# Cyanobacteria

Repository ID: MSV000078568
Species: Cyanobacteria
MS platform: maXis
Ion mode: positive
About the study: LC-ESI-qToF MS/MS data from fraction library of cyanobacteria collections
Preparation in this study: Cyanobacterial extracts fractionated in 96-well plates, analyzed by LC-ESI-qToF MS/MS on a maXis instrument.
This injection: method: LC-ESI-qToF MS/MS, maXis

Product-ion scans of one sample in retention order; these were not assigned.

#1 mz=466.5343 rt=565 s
466.534,100% 464.732,6% 462.110,6% 461.815,5% 451.347,10% 448.334,6% 447.370,6% 445.345,6% 438.731,6% 437.232,5% 417.374,7% 413.317,6% 399.770,6% 391.319,5% 377.316,7% 339.667,9% 334.234,5% 322.138,7% 304.128,6% 277.183,6% 262.914,6% 260.178,5% 249.094,7% 224.127,7% 222.070,6% 219.099,8% 213.115,7% 195.026,6% 187.010,6% 167.187,5% 162.097,5% 155.082,6% 153.054,6% 149.057,5% 139.073,5% 120.090,5%

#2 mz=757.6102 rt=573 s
757.606,100% 755.595,13% 748.391,6% 743.613,7% 741.603,6% 740.600,7% 739.610,9% 703.142,7% 644.561,6% 623.314,6% 598.258,8% 552.867,8% 484.135,8% 440.394,9% 439.384,18% 425.299,6% 413.325,6% 396.303,6% 383.144,7% 381.323,13% 380.313,51% 362.308,10% 336.327,10% 334.318,6% 327.215,6% 301.095,7% 282.282,7% 256.977,6% 241.198,6% 226.941,6% 226.894,7% 201.126,8% 173.135,7% 133.103,8% 129.072,8% 116.069,18%

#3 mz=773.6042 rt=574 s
773.602,100% 771.469,6% 770.169,5% 691.396,6% 689.552,9% 688.529,6% 634.858,6% 613.386,5% 608.459,5% 607.466,26% 605.491,8% 568.438,21% 567.436,28% 565.457,7% 498.899,7% 483.371,7% 455.381,24% 440.391,19% 439.387,51% 408.347,6% 385.368,6% 381.313,12% 380.316,25% 370.308,6% 369.309,6% 358.253,5% 355.295,7% 341.282,9% 313.272,10% 288.173,6% 265.250,7% 257.191,8% 243.180,6% 226.951,9% 184.071,6% 159.123,6%

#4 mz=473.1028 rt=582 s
473.101,68% 471.315,10% 471.103,100% 470.157,6% 438.785,7% 438.506,6% 437.048,8% 288.035,12% 286.070,8% 268.024,7% 244.205,7% 217.951,6% 210.858,7% 174.110,4% 173.119,6% 172.117,26% 128.137,7% 116.055,9%

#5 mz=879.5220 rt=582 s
877.525,4% 875.526,4% 795.724,6% 728.804,4% 702.846,5% 675.308,5% 665.398,5% 663.398,5% 616.327,5% 543.300,4% 524.834,4% 522.606,4% 501.962,4% 475.102,9% 474.110,13% 473.104,62% 472.105,31% 471.104,100% 471.042,4% 437.406,4% 430.883,5% 417.450,5% 376.117,4% 317.283,4% 302.862,4% 286.035,5% 282.881,4% 268.026,5% 242.928,4% 226.953,7% 210.069,4% 172.116,20% 128.151,5% 116.055,6% 101.024,5% 99.045,5%

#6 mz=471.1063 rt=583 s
471.106,100% 469.549,1% 469.318,2% 468.801,2% 468.548,2% 468.296,1% 467.793,1% 441.768,1% 431.376,1% 400.905,1% 392.754,1% 391.351,1% 374.226,1% 355.226,1% 332.153,1% 309.049,1% 288.032,2% 286.032,4% 276.183,1% 272.025,1% 270.020,2% 268.026,2% 266.002,1% 265.175,1% 257.949,1% 236.064,1% 234.098,1% 215.134,1% 195.112,2% 174.109,3% 173.117,2% 172.116,16% 169.108,1% 150.094,1% 117.054,2% 116.052,6%

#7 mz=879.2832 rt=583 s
525.492,3% 476.098,3% 475.100,10% 474.108,17% 473.105,52% 472.177,3% 472.108,17% 471.107,100% 467.552,2% 441.376,2% 333.878,2% 289.833,2% 288.037,2% 286.037,4% 172.116,22% 167.048,2% 158.966,2% 128.143,3% 116.051,4%

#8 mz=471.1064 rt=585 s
471.106,100% 468.541,4% 468.382,2% 429.278,1% 422.703,2% 411.705,2% 388.278,1% 374.657,2% 357.247,1% 339.180,1% 305.112,1% 288.037,4% 287.039,3% 286.036,7% 285.062,1% 268.020,2% 244.047,2% 239.233,1% 239.033,1% 229.128,1% 227.177,1% 226.952,1% 217.121,1% 215.111,1% 210.072,2% 208.024,1% 190.066,2% 174.118,2% 173.118,1% 172.116,19% 159.124,2% 137.874,1% 128.142,3% 121.061,1% 116.128,2% 116.054,5%

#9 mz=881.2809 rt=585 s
879.528,12% 878.490,7% 863.479,8% 759.772,5% 706.420,5% 692.423,5% 676.583,7% 666.222,5% 617.354,6% 597.423,5% 523.514,4% 491.265,5% 476.099,15% 475.106,18% 474.110,25% 473.103,87% 472.108,42% 471.766,5% 471.105,100% 470.414,5% 444.890,5% 441.187,5% 389.852,5% 344.198,5% 295.835,5% 286.043,5% 270.029,5% 268.025,7% 227.072,5% 198.006,5% 172.114,11% 161.060,5% 147.888,4% 133.980,5% 118.053,6% 116.055,10%

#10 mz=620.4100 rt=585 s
620.412,100% 618.463,22% 617.931,7% 617.433,8% 609.436,11% 589.409,8% 584.375,8% 577.292,8% 575.288,8% 565.254,10% 553.763,7% 549.257,9% 545.265,7% 527.191,8% 499.305,9% 448.799,8% 430.896,6% 420.883,10% 298.043,8% 285.220,9% 263.127,9% 216.028,9% 189.090,10% 184.891,9% 172.115,9%

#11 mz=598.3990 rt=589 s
598.397,100% 596.411,12% 596.185,4% 595.915,16% 594.864,5% 589.565,5% 588.402,6% 587.402,8% 574.316,4% 563.365,4% 539.243,5% 533.297,5% 517.268,4% 502.809,4% 498.938,4% 468.725,4% 461.253,4% 431.915,4% 430.907,6% 429.957,5% 425.285,4% 413.288,4% 399.295,4% 392.279,5% 370.180,5% 353.220,4% 301.961,4% 276.152,5% 267.132,4% 257.187,4% 247.137,5% 247.115,4% 233.075,7% 226.948,8% 158.956,5% 143.086,5%

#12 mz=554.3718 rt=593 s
554.373,100% 552.461,4% 552.393,5% 552.326,4% 551.901,5% 551.863,4% 551.830,4% 551.397,8% 551.339,4% 548.450,5% 547.267,4% 543.369,8% 539.750,5% 539.278,5% 489.313,5% 486.947,5% 431.281,4% 428.297,5% 420.886,5% 406.335,5% 363.200,4% 362.933,7% 340.159,5% 314.743,4% 302.717,4% 301.199,5% 281.170,4% 267.094,4% 259.165,4% 190.989,4% 180.147,4% 177.116,5% 137.055,4% 125.057,5%

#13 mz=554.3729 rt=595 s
554.370,100% 552.576,2% 552.388,6% 552.274,2% 551.900,2% 551.596,2% 551.306,2% 551.268,3% 543.886,3% 543.394,5% 537.149,2% 535.425,3% 532.753,3% 532.459,3% 521.789,2% 483.374,2% 479.261,3% 473.392,3% 417.732,4% 411.361,2% 363.215,2% 352.885,3% 341.356,2% 286.114,3% 285.149,3% 281.100,2% 239.067,2% 232.122,4% 231.135,2% 201.132,3% 200.949,2% 191.112,3% 158.963,3% 151.108,2%

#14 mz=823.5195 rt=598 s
823.518,100% 780.792,3% 767.386,3% 691.002,3% 687.240,3% 686.426,3% 665.459,3% 638.415,3% 637.414,3% 590.803,3% 589.449,3% 572.286,3% 567.281,6% 497.313,5% 493.259,3% 484.060,3% 466.530,3% 466.156,6% 405.222,3% 379.929,3% 376.244,3% 362.944,4% 361.240,4% 352.177,3% 351.209,6% 349.196,5% 310.242,3% 305.875,3% 287.053,3% 278.207,3% 277.186,4% 226.953,8% 222.128,3% 204.163,5% 183.105,3% 145.052,3%

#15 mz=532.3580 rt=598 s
532.356,100% 530.608,8% 530.526,22% 530.378,12% 529.384,7% 529.348,10% 529.128,10% 521.874,8% 521.374,13% 515.338,8% 514.331,7% 499.325,9% 487.818,5% 465.258,9% 448.236,7% 404.230,7% 397.239,8% 342.061,8% 330.250,6% 329.242,9% 320.182,8% 286.282,7% 276.152,9% 273.121,8% 272.168,9% 261.138,7% 252.880,8% 243.151,8% 226.948,9% 144.057,8% 119.084,7%

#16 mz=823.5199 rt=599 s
823.520,100% 821.497,3% 821.451,5% 807.564,4% 805.490,3% 775.336,3% 764.452,3% 685.244,3% 678.498,3% 661.457,3% 599.413,3% 568.786,3% 568.287,5% 567.271,8% 558.944,3% 532.812,3% 521.556,3% 511.330,3% 498.310,6% 497.311,7% 496.280,4% 495.424,5% 415.769,3% 414.779,3% 350.190,4% 349.198,8% 319.211,3% 319.186,4% 285.152,3% 284.051,3% 268.190,4% 249.125,4% 226.952,3% 222.105,4% 203.053,3% 203.027,3%

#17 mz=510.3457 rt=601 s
510.345,100% 508.574,93% 508.552,69% 508.361,8% 508.312,5% 507.257,3% 499.862,3% 499.355,8% 488.661,4% 471.102,5% 469.377,4% 453.784,3% 426.797,4% 402.181,3% 386.193,4% 385.740,4% 343.142,4% 337.184,4% 323.092,4% 310.888,4% 309.896,3% 306.890,4% 299.188,4% 298.187,4% 288.922,3% 277.173,4% 270.962,3% 270.314,3% 256.271,5% 238.913,4% 226.956,4% 203.118,4% 189.095,5% 158.963,3% 141.070,4% 135.118,4%

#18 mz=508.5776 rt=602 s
508.575,100% 506.115,4% 499.857,6% 487.847,6% 475.290,4% 471.118,7% 453.291,4% 439.151,6% 411.478,4% 398.231,4% 383.117,4% 374.217,4% 333.190,4% 323.743,4% 309.108,5% 306.893,7% 305.908,7% 256.261,5% 233.045,4% 229.091,3% 193.068,5% 185.085,4% 166.088,4% 159.121,4% 153.081,6% 131.086,4% 127.149,3% 97.098,4%

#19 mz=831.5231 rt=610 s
831.525,100% 829.675,5% 829.505,7% 814.502,10% 786.488,11% 785.479,18% 770.910,4% 768.416,4% 757.474,6% 753.514,5% 744.488,5% 743.472,6% 704.438,6% 703.440,14% 695.773,6% 694.807,4% 663.412,4% 653.303,5% 589.234,5% 557.287,5% 497.304,11% 495.571,4% 492.739,4% 457.330,5% 447.192,4% 387.160,4% 387.133,5% 315.105,9% 313.268,8% 301.087,4% 259.136,4% 226.956,4% 217.039,4% 200.951,4% 158.964,5% 150.062,5%

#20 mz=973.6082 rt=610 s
973.610,100% 971.635,10% 971.572,10% 969.611,11% 955.609,13% 773.410,11% 769.303,8% 759.410,8% 745.401,9% 731.373,15% 689.339,10% 675.364,11% 661.329,8% 619.275,14% 605.243,11% 585.320,8% 577.197,9% 556.316,8% 547.241,10% 535.170,9% 518.992,10% 466.537,9% 464.146,12% 463.141,34% 430.907,11% 363.095,23% 362.928,12% 347.099,17% 330.102,8% 294.935,12% 264.242,8% 259.070,9% 257.060,8% 227.050,8% 226.948,25% 159.081,9%

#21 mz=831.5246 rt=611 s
831.524,100% 829.510,2% 815.516,3% 814.516,4% 813.508,4% 788.493,2% 787.484,5% 786.481,12% 785.482,25% 784.474,2% 757.486,2% 755.474,2% 744.468,3% 743.467,3% 704.440,4% 703.442,11% 690.441,2% 678.428,3% 665.424,3% 663.408,2% 569.329,6% 557.269,2% 529.236,3% 499.311,2% 498.309,4% 498.180,2% 497.307,13% 457.216,3% 391.266,2% 373.110,3% 357.195,2% 343.142,2% 315.108,4% 313.267,2% 284.820,2% 243.078,3%

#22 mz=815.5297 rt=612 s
815.529,100% 813.879,7% 780.606,7% 770.385,7% 681.899,8% 681.354,8% 586.348,7% 560.281,11% 559.274,8% 498.311,12% 497.308,36% 495.066,7% 448.187,8% 447.939,11% 447.901,7% 447.197,7% 411.297,8% 402.177,7% 401.152,7% 390.272,11% 377.204,7% 362.840,7% 342.217,8% 338.860,7% 314.277,8% 313.278,13% 307.131,7% 302.028,7% 301.278,8% 291.197,8% 271.211,7% 240.247,7% 226.955,12% 223.142,7% 211.089,8% 207.126,8%

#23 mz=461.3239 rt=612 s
461.324,100% 459.795,5% 459.473,8% 459.336,8% 458.475,5% 453.350,5% 445.339,3% 424.253,5% 422.357,6% 418.301,5% 417.296,6% 416.290,4% 415.288,4% 397.219,4% 397.139,6% 394.296,4% 393.333,5% 389.222,4% 382.292,5% 379.351,5% 371.285,8% 312.272,5% 267.096,4% 254.872,4% 246.225,5% 242.928,6% 226.951,11% 205.086,9% 198.044,4% 195.139,5% 192.941,4% 158.970,5% 155.085,5% 147.114,6% 147.001,6% 135.049,5%

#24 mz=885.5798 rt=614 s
885.579,7% 497.305,6% 496.570,4% 496.303,30% 495.568,23% 495.372,2% 495.299,100% 494.565,60% 416.268,2% 415.278,2% 414.267,12% 413.264,31% 410.468,3% 301.142,2%

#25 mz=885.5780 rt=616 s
885.581,4% 497.306,7% 496.575,5% 496.303,35% 495.569,24% 495.300,100% 494.564,65% 415.279,3% 414.272,8% 413.266,31% 226.955,2% 158.959,3%

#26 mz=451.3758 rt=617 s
451.375,72% 449.430,3% 449.314,3% 448.302,2% 438.339,2% 427.201,2% 416.268,3% 414.271,31% 413.418,3% 413.334,5% 413.266,100% 389.226,3% 387.228,2% 382.304,2% 381.290,2% 369.818,3% 342.721,3% 322.198,2% 319.225,2% 313.265,2% 301.155,2% 249.109,3% 225.849,3% 194.134,3% 189.024,2% 184.885,3%

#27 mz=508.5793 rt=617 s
508.576,100% 492.557,5% 479.578,5% 477.292,7% 471.116,5% 470.218,5% 460.775,5% 442.889,5% 437.735,5% 413.266,7% 371.178,5% 358.771,5% 346.790,7% 340.992,5% 340.363,6% 311.295,5% 306.887,9% 304.898,5% 295.084,5% 291.305,6% 285.288,9% 284.294,5% 270.303,6% 264.986,5% 257.267,5% 256.304,5% 254.288,5% 254.142,7% 238.912,6% 226.945,5% 205.097,6% 186.181,5% 172.967,5% 167.792,5% 158.960,6% 115.077,5%

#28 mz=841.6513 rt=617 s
838.542,5% 827.917,5% 798.517,4% 780.465,4% 777.244,3% 773.431,4% 702.861,4% 675.432,4% 642.072,3% 634.865,4% 615.275,4% 587.475,5% 566.889,4% 508.580,4% 499.334,4% 460.814,4% 455.225,5% 453.382,4% 452.378,15% 451.372,42% 442.365,3% 418.138,4% 416.288,3% 415.272,11% 414.268,18% 413.265,100% 390.260,3% 355.187,4% 319.741,5% 301.141,8% 294.947,4% 256.253,3% 243.211,5% 237.082,4% 226.951,9% 158.967,5%

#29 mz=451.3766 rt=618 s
451.376,100% 449.398,2% 449.323,2% 428.926,2% 417.385,2% 414.274,5% 413.267,23% 413.195,2% 404.955,2% 402.731,3% 389.222,2% 388.343,2% 382.289,2% 369.232,2% 329.176,2% 319.214,2% 297.204,2% 267.103,3% 262.904,2% 226.953,1% 198.902,2% 172.951,2% 168.967,2%

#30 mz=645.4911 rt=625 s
645.486,100% 643.903,10% 643.482,10% 643.421,11% 643.392,9% 643.297,8% 642.913,8% 625.396,9% 618.274,10% 604.059,10% 599.372,8% 557.353,8% 542.289,12% 515.116,9% 444.915,10% 442.851,14% 435.376,9% 413.231,8% 411.239,9% 390.825,9% 362.910,8% 341.209,9% 339.184,9% 334.287,11% 333.278,12% 320.859,10% 313.266,9% 297.084,11% 285.289,8% 262.254,11% 257.098,9% 252.883,10% 243.099,9% 185.882,9% 160.124,9% 109.099,8%

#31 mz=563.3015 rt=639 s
563.302,100% 561.442,7% 561.400,13% 560.385,8% 537.330,11% 536.276,34% 535.305,17% 535.269,15% 534.263,9% 532.365,7% 525.335,7% 518.255,6% 507.274,8% 475.241,9% 466.520,7% 461.236,9% 448.258,7% 448.216,7% 447.213,17% 435.255,8% 434.250,7% 433.236,11% 430.911,18% 421.212,7% 377.291,7% 375.272,6% 362.925,8% 298.998,8% 288.925,8% 252.273,7% 226.950,13% 209.113,7% 203.918,6% 175.948,7% 158.963,14% 130.162,10%

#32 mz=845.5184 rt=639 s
845.516,100% 843.516,7% 826.462,8% 810.025,6% 737.361,7% 684.446,6% 683.488,7% 676.875,6% 634.874,6% 575.834,7% 547.716,7% 545.287,6% 544.283,14% 543.290,56% 542.243,7% 521.369,9% 481.060,7% 442.859,7% 397.108,7% 392.309,6% 363.950,7% 362.926,6% 353.276,6% 310.319,8% 306.178,7% 305.166,8% 295.176,8% 294.944,6% 243.083,13% 231.002,10% 226.981,7% 226.946,12% 216.921,8% 197.104,8% 182.043,8% 135.113,6%

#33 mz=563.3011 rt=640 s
563.302,100% 561.511,5% 561.401,9% 561.393,5% 560.496,8% 560.387,13% 536.268,6% 535.291,7% 533.350,4% 532.340,4% 529.308,5% 521.306,4% 510.580,5% 507.276,6% 498.397,4% 480.498,5% 462.240,5% 448.222,7% 447.227,5% 436.266,6% 431.927,4% 430.913,16% 419.225,5% 362.927,20% 350.812,4% 329.014,4% 308.908,4% 294.938,9% 291.190,5% 278.207,4% 264.271,5% 236.069,5% 226.951,27% 179.147,5% 168.887,4% 158.962,22%

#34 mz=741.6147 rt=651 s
741.617,100% 739.597,4% 677.644,3% 674.513,3% 672.757,3% 656.420,3% 633.157,3% 627.576,4% 626.813,3% 566.906,2% 496.395,3% 468.899,3% 464.209,3% 442.894,3% 440.392,3% 439.391,12% 409.772,3% 399.339,3% 389.278,3% 381.320,10% 380.317,21% 375.914,3% 362.925,5% 334.309,3% 265.252,7% 248.231,3% 243.936,3% 242.938,3% 226.948,12% 217.115,3% 203.056,3% 165.160,3% 158.965,2% 134.005,4% 116.072,4% 106.945,3%

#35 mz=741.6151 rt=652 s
741.616,100% 739.612,8% 738.520,5% 610.289,4% 537.914,5% 498.903,4% 472.909,6% 452.469,4% 440.389,9% 439.387,11% 430.915,8% 398.362,4% 398.322,7% 382.313,7% 381.319,17% 380.315,76% 380.263,4% 380.216,4% 362.927,8% 342.180,4% 336.324,8% 335.315,8% 335.086,4% 334.310,5% 322.173,5% 306.897,5% 282.279,6% 280.053,4% 226.951,8% 200.948,4% 187.111,5% 173.135,6% 172.042,5% 158.970,4% 135.109,5% 116.069,10%

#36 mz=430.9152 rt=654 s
429.326,7% 429.267,7% 429.019,7% 428.364,7% 428.207,8% 410.297,11% 391.296,8% 384.956,8% 365.256,9% 362.783,8% 320.870,8% 252.880,6% 250.945,7% 226.953,100% 208.858,8% 184.884,7% 163.085,10% 158.963,20%

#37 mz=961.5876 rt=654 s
961.593,100% 838.849,2% 778.263,3% 707.348,3% 705.349,10% 692.749,3% 689.474,3% 660.789,4% 660.368,5% 659.505,3% 659.365,13% 601.419,3% 563.227,3% 556.882,3% 540.227,3% 508.585,5% 502.303,3% 497.317,5% 421.786,3% 389.845,3% 368.290,3% 365.100,2% 363.925,3% 362.941,3% 346.032,3% 341.147,3% 321.849,2% 315.277,3% 314.278,3% 313.273,2% 309.281,2% 252.879,4% 227.958,2% 226.952,10% 224.983,3% 216.913,3%

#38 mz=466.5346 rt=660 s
466.532,100% 464.516,6% 464.441,5% 461.309,8% 409.144,6% 321.869,5% 252.890,8% 226.952,14% 194.009,5% 184.882,6% 158.963,5% 150.125,6%

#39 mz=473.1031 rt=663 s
473.102,65% 471.329,25% 471.106,100% 470.460,6% 431.325,8% 407.865,8% 404.932,8% 397.165,6% 361.230,7% 334.973,8% 288.038,10% 265.961,9% 238.965,11% 226.954,6% 201.946,9% 201.163,9% 193.049,7% 174.126,10% 172.112,14% 158.970,8% 133.982,7% 128.145,8% 116.056,11%

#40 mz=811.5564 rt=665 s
811.552,100% 809.515,13% 669.421,5% 648.313,4% 598.373,6% 593.766,5% 569.325,6% 556.854,4% 528.271,4% 497.305,12% 457.830,4% 430.912,7% 415.156,7% 386.178,7% 385.185,8% 381.318,5% 377.298,6% 374.129,5% 374.073,4% 373.109,10% 362.919,5% 361.198,4% 331.096,5% 321.864,5% 315.099,9% 301.084,10% 295.148,5% 239.225,4% 229.147,4% 226.951,20% 214.054,4% 213.050,5% 199.056,4% 158.963,7% 146.118,16% 139.032,4%
